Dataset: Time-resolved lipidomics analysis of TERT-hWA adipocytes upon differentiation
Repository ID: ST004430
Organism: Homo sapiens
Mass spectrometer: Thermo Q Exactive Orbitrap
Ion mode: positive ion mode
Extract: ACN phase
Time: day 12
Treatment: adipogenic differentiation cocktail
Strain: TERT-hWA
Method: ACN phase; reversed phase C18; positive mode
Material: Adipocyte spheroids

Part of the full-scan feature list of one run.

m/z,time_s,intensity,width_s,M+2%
1131.617,358,5.1e4,11,-
404.265,358,3.5e4,35,-
964.785,358,3.5e4,19,-
273.139,358,3.0e4,35,-
561.427,360,9.7e4,54,-
871.562,360,6.7e4,46,-
483.291,360,5.4e4,38,-
520.364,360,5.4e4,48,-
269.075,360,5.1e4,510,-
428.839,360,4.1e4,393,-
326.254,360,3.0e4,13,-
319.284,360,2.9e4,35,-
518.376,363,9.1e4,43,-
522.312,363,8.7e4,51,-
620.776,363,4.1e4,225,-
777.813,363,3.5e4,46,-
546.343,366,1.4e5,54,-
478.410,366,6.5e4,54,-
831.575,366,5.9e4,51,-
583.295,366,5.3e4,46,-
337.235,366,3.3e4,56,-
330.228,366,3.2e4,72,-
330.301,366,3.1e4,85,-
316.176,366,3.0e4,40,-
820.779,366,2.9e4,32,-
504.859,368,1.4e5,381,-
640.834,368,7.3e4,362,-
955.571,368,5.3e4,16,-
834.766,368,3.8e4,128,-
506.210,368,3.8e4,30,-
352.103,368,3.6e4,59,-
728.589,371,9.0e4,11,-
752.791,371,4.2e4,181,-
482.325,371,3.8e4,37,-
421.889,371,3.1e4,59,-
730.246,374,1.4e5,13,-
504.322,374,3.5e4,27,-
830.810,374,2.5e4,29,-
990.667,376,5.8e4,13,-
375.067,376,4.3e4,389,-
832.579,376,3.6e4,40,-
326.269,376,2.9e4,32,-
967.592,379,1.2e5,19,-
684.563,379,8.2e4,11,-
748.549,379,4.8e4,24,-
844.795,379,3.2e4,27,-
458.276,382,9.6e4,61,-
640.537,384,8.2e4,13,-
376.342,384,4.0e4,56,-
427.847,384,3.9e4,106,-
278.269,384,3.5e4,37,-
822.482,387,5.4e4,13,-
276.217,387,4.2e4,347,-
531.311,390,1.4e5,11,-
776.807,390,4.9e4,277,-
746.534,390,4.0e4,11,-
408.260,390,3.8e4,27,-
536.453,390,3.4e4,24,-
562.818,392,8.6e4,373,-
537.395,392,7.6e4,16,-
596.510,392,7.5e4,11,-
604.791,392,4.0e4,88,-
323.147,392,3.1e4,13,-
273.139,392,3.0e4,35,-
399.347,395,3.4e4,19,-
262.253,395,2.7e4,42,-
886.769,395,2.7e4,19,-
470.364,398,1.5e5,43,-
425.306,398,1.1e5,43,-
492.885,398,3.5e4,115,-
844.795,398,3.3e4,24,-
476.906,398,3.0e4,56,-
369.189,400,3.2e4,59,-
552.484,403,8.1e4,16,-
407.334,403,2.6e4,27,-
453.862,403,2.6e4,32,-
470.812,406,3.8e4,216,-
259.153,406,2.9e4,29,-
296.207,406,2.9e4,13,-
582.863,406,2.7e4,19,-
309.168,406,2.5e4,11,-
508.458,411,8.8e4,19,-
776.580,414,4.4e4,13,-
280.249,414,2.6e4,24,-
798.514,416,1.3e5,11,-
368.872,416,3.4e4,43,-
309.284,416,2.5e4,24,-
471.288,419,1.4e5,40,-
648.463,419,8.4e4,11,-
446.888,419,5.9e4,309,-
330.170,419,3.0e4,11,-
493.351,422,1.3e5,32,-
464.431,422,8.0e4,40,-
509.325,422,5.4e4,29,-
411.173,422,2.9e4,64,-
257.137,422,2.4e4,43,-
620.432,424,7.4e4,11,-
271.033,424,6.8e4,167,-
294.192,424,3.7e4,88,-
271.227,424,3.2e4,102,-
326.342,427,1.1e5,53,-
300.181,427,4.1e4,344,-
777.814,427,4.0e4,79,-
408.260,427,3.2e4,13,-
330.264,427,3.2e4,178,-
320.244,427,3.2e4,19,-
297.131,427,2.9e4,19,-
352.248,427,2.8e4,40,-
295.116,427,2.7e4,35,-
580.229,429,1.5e5,27,30
445.332,429,3.3e4,19,-
759.503,429,3.3e4,21,-
328.248,429,3.1e4,56,-
283.191,429,3.0e4,35,-
374.254,429,2.9e4,16,-
298.347,429,2.8e4,56,-
804.265,432,8.1e4,11,-
290.196,432,7.9e4,1776,-
371.101,432,4.6e4,45,-
536.166,432,4.5e4,155,-
468.891,432,3.9e4,162,-
252.181,432,3.4e4,146,-
576.845,432,2.9e4,32,-
350.823,432,2.6e4,35,-
647.424,435,1.6e5,11,-
710.492,435,1.1e5,11,-
614.819,435,1.0e5,352,-
420.405,435,8.5e4,45,-
616.816,435,6.1e4,309,-
302.233,435,3.7e4,269,-
563.822,435,3.5e4,101,-
673.528,435,3.1e4,13,-
564.815,435,3.1e4,80,-
1138.758,437,8.9e4,11,-
448.400,437,5.6e4,43,-
499.905,437,5.3e4,325,-
514.876,437,4.1e4,242,-
844.795,437,3.5e4,74,-
273.139,437,3.3e4,16,-
750.794,440,6.9e4,280,-
462.147,440,3.9e4,101,-
337.315,440,2.6e4,19,-
572.847,443,9.7e4,371,-
534.453,443,8.6e4,45,-
709.826,443,4.4e4,189,-
317.136,443,2.6e4,40,-
257.100,443,2.5e4,27,-
283.973,443,2.5e4,16,-
520.437,445,9.6e4,48,-
535.399,445,6.8e4,13,-
286.274,445,4.1e4,98,-
447.380,445,3.3e4,32,-
859.607,448,1.1e5,37,-
534.395,448,9.9e4,11,-
708.821,448,5.7e4,357,-
376.379,448,5.2e4,40,-
766.779,448,4.3e4,309,-
762.821,448,4.2e4,208,-
272.945,448,3.4e4,48,-
323.191,448,3.2e4,29,-
330.228,448,2.6e4,26,-
548.468,451,1.2e5,42,-
510.356,451,7.6e4,40,-
469.295,451,3.7e4,32,-
557.446,451,3.7e4,80,-
447.315,451,3.6e4,32,-
535.455,451,3.5e4,16,-
492.368,451,3.3e4,27,-
820.779,451,3.0e4,24,-
280.249,451,2.6e4,48,-
406.244,453,3.5e4,240,-
620.776,453,3.2e4,42,-
571.379,456,5.3e4,11,-
359.254,456,5.1e4,456,-
259.206,456,3.3e4,98,-
635.880,456,3.0e4,29,-
322.296,456,2.9e4,21,-
311.185,456,2.8e4,19,-
546.832,459,1.2e5,360,-
548.829,459,7.7e4,322,-
472.438,459,6.3e4,34,-
538.800,459,4.2e4,245,-
408.919,459,4.1e4,229,-
886.770,459,4.1e4,85,-
326.254,459,3.5e4,101,-
902.753,459,2.8e4,16,-
626.845,461,7.8e4,232,-
369.189,461,3.2e4,106,-
974.815,461,2.8e4,21,-
418.810,464,2.6e4,21,-
265.143,464,2.4e4,16,-
778.539,467,1.0e5,24,-
604.437,467,8.3e4,11,-
307.190,467,5.1e4,40,-
260.194,467,3.3e4,29,-
319.285,467,3.3e4,26,-
273.139,467,3.3e4,18,-
332.243,467,3.2e4,56,-
682.807,469,7.6e4,317,-
764.545,469,5.8e4,16,-
